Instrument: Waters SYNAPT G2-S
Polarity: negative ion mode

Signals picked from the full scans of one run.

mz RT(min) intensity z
435.205 9.20 1.9e2 -
383.210 9.22 7.5e2 1
327.216 9.22 4.3e2 -
389.195 9.22 3.9e2 -
200.851 9.22 3.2e2 -
155.108 9.22 3.0e2 -
409.284 9.22 2.6e2 -
178.051 9.22 2.0e2 -
471.260 9.22 1.9e2 -
467.135 9.23 7.2e2 -
485.175 9.23 4.1e2 -
463.192 9.23 4.0e2 -
299.149 9.23 3.4e2 -
281.618 9.23 3.4e2 -
615.352 9.23 3.2e2 -
284.267 9.23 3.0e2 -
225.113 9.23 1.9e2 -
362.780 9.23 1.7e2 -
393.189 9.25 2.8e2 -
265.666 9.25 2.6e2 -
288.111 9.25 2.4e2 -
338.207 9.25 2.0e2 -
433.130 9.25 1.6e2 -
281.623 9.27 6.3e2 -
345.131 9.27 4.4e2 -
389.199 9.27 4.3e2 -
349.204 9.27 4.1e2 -
346.814 9.27 2.9e2 -
267.156 9.28 7.8e2 -
331.189 9.28 5.5e2 -
138.910 9.28 3.0e2 -
265.688 9.28 2.5e2 -
461.128 9.28 2.3e2 -
588.896 9.28 1.9e2 -
309.152 9.30 3.1e2 -
520.905 9.30 1.7e2 -
257.847 9.32 7.5e2 -
196.908 9.32 3.2e2 -
379.215 9.32 3.0e2 -
306.822 9.32 2.2e2 -
842.572 9.32 1.7e2 -
365.141 9.34 4.1e2 -
159.894 9.34 2.5e2 -
501.133 9.36 6.3e2 -
297.206 9.36 4.1e2 -
264.856 9.36 3.3e2 -
218.853 9.36 3.2e2 -
452.922 9.36 2.5e2 -
437.067 9.36 1.8e2 -
449.089 9.38 3.3e2 -
299.161 9.38 2.9e2 -
277.180 9.38 2.5e2 -
213.015 9.38 2.2e2 -
368.797 9.40 6.6e2 -
336.855 9.40 2.1e2 -
340.203 9.40 1.8e2 -
217.854 9.42 8.2e2 -
470.191 9.42 3.6e2 -
308.196 9.42 2.6e2 -
361.200 9.43 4.8e2 -
386.237 9.43 3.4e2 -
343.248 9.43 3.2e2 -
520.910 9.43 3.0e2 -
295.189 9.43 1.6e2 -
331.189 9.45 8.8e2 -
409.130 9.45 6.0e2 -
449.124 9.45 6.0e2 -
171.102 9.45 5.0e2 -
513.169 9.45 4.8e2 -
405.232 9.45 3.7e2 -
473.175 9.45 2.3e2 -
352.224 9.45 1.9e2 -
365.070 9.47 2.5e2 -
174.864 9.47 1.6e2 -
281.158 9.48 3.9e2 -
263.132 9.48 2.9e2 -
614.822 9.48 2.5e2 -
343.873 9.48 2.1e2 -
97.931 9.48 2.1e2 -
572.758 9.48 1.9e2 -
102.957 9.50 2.3e2 -
199.851 9.52 7.9e2 -
443.348 9.52 4.8e2 -
347.150 9.52 4.5e2 -
421.187 9.55 4.4e2 -
338.761 9.55 3.0e2 -
178.051 9.55 2.6e2 -
371.185 9.56 3.1e2 -
719.403 9.56 2.1e2 -
160.893 9.56 1.6e2 -
431.264 9.58 8.7e2 -
367.248 9.58 8.6e2 -
313.238 9.58 7.7e2 1
465.213 9.58 3.4e2 -
419.079 9.58 2.9e2 -
359.147 9.58 2.4e2 -
341.196 9.58 1.6e2 -
381.230 9.60 5.8e2 -
485.184 9.60 4.8e2 -
415.086 9.60 4.1e2 -
450.169 9.60 3.0e2 1
332.843 9.60 2.5e2 -
504.771 9.60 2.4e2 -
354.201 9.62 9.4e2 -
343.156 9.62 9.3e2 -
277.145 9.62 8.6e2 -
141.924 9.62 5.8e2 -
258.084 9.62 5.1e2 -
425.257 9.62 4.1e2 -
297.243 9.62 3.2e2 -
258.845 9.62 3.1e2 -
280.115 9.62 2.2e2 -
281.168 9.62 2.2e2 -
319.193 9.62 2.2e2 -
331.185 9.62 2.1e2 -
443.251 9.62 2.1e2 -
339.254 9.63 5.1e2 -
214.859 9.63 4.0e2 -
486.278 9.63 3.0e2 -
301.809 9.63 2.9e2 -
184.918 9.63 2.5e2 -
222.841 9.63 2.2e2 -
335.184 9.65 8.3e2 -
529.306 9.65 4.8e2 -
525.352 9.65 3.7e2 -
130.967 9.65 3.4e2 -
289.179 9.65 2.1e2 -
543.249 9.65 1.8e2 -
573.330 9.67 4.6e2 -
254.852 9.67 3.8e2 -
469.283 9.67 3.0e2 -
196.025 9.67 2.5e2 -
207.898 9.67 2.5e2 -
476.266 9.67 1.9e2 -
399.221 9.69 3.4e2 -
146.962 9.69 2.4e2 -
842.566 9.69 2.2e2 -
443.118 9.69 2.1e2 -
509.239 9.69 1.9e2 -
309.101 9.69 1.9e2 -
323.206 9.69 1.9e2 -
529.301 9.70 5.6e2 1
359.143 9.70 3.4e2 -
299.221 9.70 3.3e2 -
294.830 9.70 2.5e2 -
832.661 9.70 1.7e2 -
842.583 9.73 5.5e2 -
278.220 9.73 3.5e2 -
289.617 9.73 3.2e2 -
305.194 9.73 1.7e2 -
433.094 9.73 1.7e2 -
238.837 9.75 3.7e2 -
172.958 9.75 1.7e2 -
452.083 9.75 1.6e2 -
351.220 9.77 6.4e2 -
546.836 9.77 2.4e2 -
339.199 9.78 8.6e2 -
451.086 9.78 6.4e2 1
288.116 9.78 2.8e2 -
464.282 9.78 1.6e2 -
564.328 9.80 8.6e2 -
335.188 9.80 6.1e2 -
384.935 9.80 2.4e2 -
476.271 9.80 2.3e2 -
270.206 9.82 9.4e2 -
343.153 9.82 4.8e2 -
282.121 9.82 2.8e2 -
483.270 9.82 2.1e2 -
362.237 9.83 7.1e2 -
503.132 9.83 6.7e2 -
338.192 9.83 3.7e2 -
184.915 9.83 3.6e2 -
635.166 9.83 2.9e2 -
407.240 9.83 2.8e2 -
379.180 9.83 2.7e2 -
411.092 9.83 2.7e2 -
208.073 9.83 2.4e2 -
271.227 9.85 8.8e2 -
567.175 9.85 8.3e2 -
593.099 9.85 4.8e2 -
380.204 9.85 4.0e2 -
525.112 9.85 4.0e2 -
354.191 9.85 2.6e2 -
457.183 9.85 2.1e2 -
346.815 9.85 1.6e2 -
171.103 9.87 6.5e2 -
471.204 9.89 7.9e2 -
196.903 9.89 4.4e2 -
323.167 9.89 3.3e2 -
482.293 9.89 3.1e2 -
275.885 9.89 3.0e2 -
136.892 9.89 1.8e2 -
454.286 9.89 1.8e2 -
682.806 9.89 1.6e2 -
393.101 9.91 4.1e2 -
555.351 9.91 2.9e2 -
144.924 9.91 1.7e2 -
248.961 9.93 6.1e2 -
378.157 9.93 2.7e2 -
200.850 9.93 1.7e2 -
